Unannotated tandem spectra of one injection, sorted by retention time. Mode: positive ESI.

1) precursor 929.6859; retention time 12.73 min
81.0706 (1), 333.2030 (15), 334.2081 (3), 335.2187 (7), 597.4857 (1), 649.4393 (5), 650.4499 (2), 651.4593 (6), 652.4688 (3), 653.4803 (3), 925.7067 (8), 926.7163 (9), 927.6830 (2), 929.6870 (100)

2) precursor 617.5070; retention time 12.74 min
393.9746 (23), 540.0054 (96), 558.0163 (35), 617.5159 (100)

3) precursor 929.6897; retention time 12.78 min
307.2641 (3), 333.2021 (9), 334.2102 (4), 335.2251 (2), 577.5179 (2), 649.4355 (3), 651.4609 (4), 652.4572 (3), 925.7109 (8), 926.7130 (7), 927.6790 (6), 929.6873 (100)

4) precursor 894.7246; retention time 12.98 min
319.2248 (22), 597.4945 (3), 613.4780 (4), 614.4688 (3), 637.4824 (11), 638.4806 (5), 891.6635 (6), 892.1389 (2), 892.6893 (4), 893.1519 (2), 894.7260 (100)

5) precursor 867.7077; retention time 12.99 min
277.2151 (2), 317.2089 (9), 318.2113 (3), 611.4639 (8), 612.4633 (4), 619.4681 (4), 743.4678 (4), 802.5380 (6), 803.5350 (2), 867.7056 (100)

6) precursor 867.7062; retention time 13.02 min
146.9832 (2), 283.0184 (1), 317.2083 (9), 318.2159 (2), 551.5042 (2), 552.5073 (1), 611.4676 (6), 612.4713 (2), 613.4561 (2), 619.4722 (2), 744.4568 (1), 802.5325 (7), 803.5351 (3), 867.7058 (100)

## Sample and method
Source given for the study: food metagenome
Instrument: maXis
Preparation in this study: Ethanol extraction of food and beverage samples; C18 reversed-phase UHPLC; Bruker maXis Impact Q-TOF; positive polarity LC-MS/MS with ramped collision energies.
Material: food and beverage
Method: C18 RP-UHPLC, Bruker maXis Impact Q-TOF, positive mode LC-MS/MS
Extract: ethanol
Title: Global Foodomics dataset 3500
Keywords: food
